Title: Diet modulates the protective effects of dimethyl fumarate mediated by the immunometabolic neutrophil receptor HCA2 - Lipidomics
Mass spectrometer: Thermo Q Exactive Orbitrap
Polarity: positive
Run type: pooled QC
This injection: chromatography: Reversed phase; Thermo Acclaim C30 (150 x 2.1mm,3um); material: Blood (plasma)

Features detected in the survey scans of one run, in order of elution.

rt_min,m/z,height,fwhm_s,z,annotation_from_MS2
19.97,597.4873,1.8e7,13,1,
19.97,1804.4590,1.7e7,16,1,
19.97,1830.4730,1.5e7,16,1,
20.01,951.7397,1.0e8,13,1,
20.01,625.5188,1.5e7,22,1,
20.10,998.8159,5.3e7,19,1,
20.10,858.7548,4.1e7,14,1,
20.10,884.7709,2.8e7,25,1,
20.15,977.7559,1.9e7,25,1,
20.15,1833.4943,1.4e7,11,-,
20.19,922.7858,1.3e9,14,1,
20.19,794.7235,8.7e8,14,1,
20.19,972.8013,2.1e8,11,1,
20.19,927.7401,1.2e8,14,1,
20.19,521.4563,1.1e8,14,1,C33H62O5 [M+H-H2O]+
20.19,799.6782,7.5e7,11,1,
20.19,825.6940,5.2e7,14,1,
20.19,1572.4164,3.4e7,8,1,
20.19,1700.4791,2.7e7,11,-,
20.19,1704.4273,2.5e7,11,1,
20.19,1678.4121,2.3e7,11,1,
20.19,623.5031,1.9e7,11,1,
20.19,1807.4767,1.5e7,22,-,
20.19,1730.4418,1.4e7,11,1,
20.19,906.7616,1.4e7,22,-,
20.24,820.7391,6.5e8,14,1,
20.24,768.7078,3.9e8,11,1,
20.24,495.4406,9.0e7,11,1,
20.24,549.4877,8.9e7,14,1,C35H65O4+
20.24,523.4725,5.4e7,11,1,
20.24,547.4720,4.3e7,14,1,C35H63O4+
20.24,551.5036,4.1e7,11,1,
20.24,773.6632,3.8e7,11,1,
20.24,1603.3869,2.9e7,11,1,
20.24,578.5224,2.8e7,11,1,
20.24,1623.4442,2.6e7,11,1,
20.24,1597.4286,2.5e7,11,1,
20.24,1628.3977,2.4e7,11,1,
20.24,1725.4905,1.6e7,14,1,
20.24,1757.4627,1.6e7,11,-,
20.28,846.7551,1.1e9,11,1,TG 50:3; C53H96O6 [M+NH4]+
20.28,851.7097,8.2e7,11,1,C53H96O6 [M+Na]+
20.28,573.4878,6.9e7,14,1,
20.28,1675.4731,2.4e7,14,1,
20.28,1654.4142,2.3e7,14,1,
20.28,1649.4588,2.3e7,14,1,
20.28,1024.8317,1.4e7,14,1,C67H110NO6+
20.33,601.5192,2.0e8,14,1,
20.33,1701.4892,3.1e7,16,1,
20.33,1777.5227,1.3e7,19,1,
20.37,872.7717,3.2e9,14,1,
20.37,898.7864,3.2e9,11,1,TG 54:5; C57H100O6 [M+NH4]+
20.37,575.5035,2.1e8,14,1,C37H67O4+
20.37,599.5036,1.8e8,11,1,
20.37,877.7259,1.6e8,19,1,C55H98O6 [M+Na]+
20.37,903.7409,1.6e8,22,1,
20.37,1753.5227,9.2e7,11,1,
20.37,855.7449,7.4e7,11,1,
20.37,1727.5071,7.1e7,11,1,
20.37,1758.4760,6.0e7,14,1,
20.37,881.7601,5.2e7,14,1,
20.37,1779.5361,5.1e7,14,1,
20.37,1732.4606,4.4e7,16,1,
20.37,1784.4905,3.1e7,16,1,
20.42,948.8015,4.7e8,19,1,
20.42,974.8151,9.1e7,33,1,C63H108NO6+
20.42,953.7563,2.9e7,22,1,
20.42,910.7850,1.9e7,22,1,C58H104NO6+
20.42,1803.5387,1.8e7,14,1,
20.42,1783.4756,1.6e7,19,-,
20.46,808.7394,2.2e7,14,1,
20.51,1000.8325,4.5e7,14,1,
20.55,860.7712,1.3e8,14,1,TG 51:3; C54H98O6 [M+NH4]+
20.55,929.7559,1.2e8,14,1,
20.55,886.7866,8.3e7,14,1,TG 53:4; C56H100O6 [M+NH4]+
20.55,955.7711,2.3e7,17,1,C61H104O6 [M+Na]+
20.55,1810.5050,2.0e7,19,1,
20.55,865.7264,1.7e7,11,1,
20.55,1836.5207,1.4e7,11,1,
20.60,924.8014,1.1e9,17,1,TG 56:6; C59H102O6 [M+NH4]+
20.60,1806.5558,2.4e7,17,1,
20.60,625.5192,2.1e7,14,1,
20.65,829.7993,1.2e9,8,1,
20.65,570.5475,2.2e8,8,1,
20.65,828.7934,7.7e7,8,-,
20.65,976.8318,7.4e7,22,1,TG 60:8; C63H106O6 [M+NH4]+
20.65,834.7548,7.2e7,19,1,TG 49:2; C52H96O6 [M+NH4]+
20.65,1660.5413,6.5e7,8,1,
20.65,1665.4896,4.2e7,8,1,
20.65,1756.5432,1.9e7,14,-,
20.65,912.8005,1.9e7,25,1,
20.65,569.5410,1.8e7,8,-,
20.65,1729.5229,1.8e7,11,1,
20.70,848.7714,2.0e9,14,1,TG 50:2; C53H98O6 [M+NH4]+
20.70,822.7558,6.9e8,11,1,
20.70,950.8164,2.9e8,25,1,
20.70,549.4880,2.1e8,11,1,C35H65O4+
20.70,603.5351,1.5e8,16,1,
20.70,853.7258,1.0e8,16,1,
20.70,523.4724,9.2e7,11,1,
20.70,1679.5077,6.7e7,14,1,
20.70,1653.4927,4.1e7,8,1,
20.70,827.7110,3.4e7,11,1,C51H96O6 [M+Na]+
20.70,1686.5582,2.5e7,14,1,
20.70,1782.5549,2.3e7,14,-,
20.70,1691.5061,1.6e7,11,1,
20.70,1627.4759,1.6e7,8,1,
20.74,874.7873,4.8e9,13,1,
20.74,900.8020,2.4e9,16,1,
20.74,601.5194,3.7e8,13,1,
20.74,575.5037,3.3e8,16,1,C37H67O4+
20.74,577.5195,2.5e8,16,1,C37H69O4+
20.74,1731.5391,1.9e8,11,1,
20.74,796.7394,1.6e8,11,1,TG 46:0; C49H94O6 [M+NH4]+
20.74,1757.5540,1.2e8,13,1,
20.74,1705.5235,1.1e8,11,1,
20.74,551.5042,5.3e7,16,1,C35H67O4+
20.74,857.7605,4.2e7,13,1,
20.74,1710.4744,4.2e7,22,1,
20.74,1783.5681,4.0e7,16,1,
20.74,1808.5745,1.7e7,14,1,
20.79,879.7415,1.7e8,16,1,
20.79,1736.4902,6.0e7,13,1,
20.79,1762.5060,4.7e7,16,1,
20.79,883.7757,2.3e7,19,1,
20.83,1788.5226,2.3e7,19,1,
20.83,599.5037,1.6e7,13,-,
20.87,926.8171,7.8e8,16,1,
20.87,905.7565,1.1e8,22,1,
20.87,688.6033,2.8e7,14,-,CE 20:5; C47H74O2 [M+NH4]+
20.87,627.5353,1.8e7,16,1,
20.87,1810.5872,1.6e7,13,1,
20.87,563.5036,1.5e7,14,-,C36H67O4+
20.92,888.8025,1.7e8,11,1,TG 53:3; C56H102O6 [M+NH4]+
20.92,862.7875,1.7e8,14,1,
20.92,931.7722,7.5e7,11,1,C59H104O6 [M+Na]+
20.92,836.7716,6.0e7,11,1,TG 49:1; C52H98O6 [M+NH4]+
20.92,867.7419,2.1e7,11,1,
20.92,893.7586,1.9e7,11,-,
20.92,810.7561,1.7e7,11,1,
20.97,952.8327,3.1e8,13,1,TG 58:6; C61H106O6 [M+NH4]+
20.97,978.8482,7.1e7,13,1,
20.97,914.8172,4.7e7,11,1,TG 55:4; C58H104O6 [M+NH4]+
20.97,957.7888,3.7e7,13,1,
20.97,940.8309,1.3e7,19,1,
21.01,714.6193,8.1e8,11,1,CE 22:6; C49H76O2 [M+NH4]+
21.01,1156.0837,3.2e7,8,-,
21.01,1284.1459,3.1e7,8,1,
21.01,1578.3421,2.1e7,8,1,
21.01,1599.4010,1.3e7,8,-,
21.05,876.8033,5.2e9,13,1,
21.05,902.8173,2.0e9,13,1,TG 54:3; C57H104O6 [M+NH4]+
21.05,577.5194,7.3e8,13,1,C37H69O4+
21.05,603.5350,4.7e8,13,1,C39H72O5 [M+H-H2O]+
21.05,881.7569,2.5e8,13,1,
21.05,1735.5711,1.3e8,13,1,
21.05,1740.5246,7.6e7,16,1,
21.05,1761.5862,6.8e7,13,1,
21.05,1766.5400,4.6e7,13,1,
21.05,1573.3874,3.4e7,10,1,
21.05,859.7764,1.8e7,10,1,C55H102O6 [M+H]+
21.05,1547.3716,1.3e7,10,1,
21.09,850.7874,1.5e9,10,1,
21.09,928.8324,3.7e8,13,1,TG 56:4; C59H106O6 [M+NH4]+
21.09,824.7710,1.6e8,13,1,
21.09,907.7717,1.3e8,19,1,
21.09,551.5038,1.1e8,10,1,
21.09,1709.5550,7.7e7,8,1,
21.09,855.7423,6.8e7,10,1,
21.09,1714.5093,4.9e7,10,1,
21.09,1787.6017,2.4e7,13,1,
21.09,629.5507,2.3e7,13,1,
21.09,1683.5399,1.9e7,13,-,
21.09,1792.5541,1.6e7,13,1,
21.14,954.8481,8.2e7,16,1,
21.14,664.6033,6.7e7,11,1,CE 18:3; C45H74O2 [M+NH4]+
21.14,1311.1729,3.0e7,16,-,
21.14,933.7873,2.6e7,16,1,
21.14,829.7269,1.2e7,19,-,
21.18,1337.1898,8.4e7,8,1,
21.23,690.6194,2.5e9,14,1,CE 20:4; C47H76O2 [M+NH4]+
21.23,1363.2063,1.9e9,11,1,
21.23,673.5926,8.3e7,11,1,
21.23,371.3578,7.7e7,14,-,
21.23,890.8178,7.6e7,14,1,TG 53:2; C56H104O6 [M+NH4]+
21.23,2035.7875,5.2e7,8,1,
21.23,1041.9367,4.7e7,11,1,
21.23,864.8018,3.8e7,14,1,
21.23,916.8323,2.8e7,17,1,TG 55:3; C58H106O6 [M+NH4]+
21.23,369.3760,1.4e7,19,-,
21.23,287.2732,1.3e7,16,-,C21H35+
21.28,695.5734,3.5e8,14,1,
21.28,1368.1572,7.2e7,14,1,
21.32,1389.2195,9.7e7,8,1,
21.32,782.7605,1.3e7,8,-,
21.37,904.8335,1.1e9,11,1,TG 54:2; C57H106O6 [M+NH4]+
21.37,878.8183,7.2e8,8,1,
21.37,930.8485,3.5e8,11,1,
21.37,716.6343,2.0e8,11,1,CE 22:5; C49H78O2 [M+NH4]+
21.37,909.7880,1.2e8,11,1,C57H106NaO6+
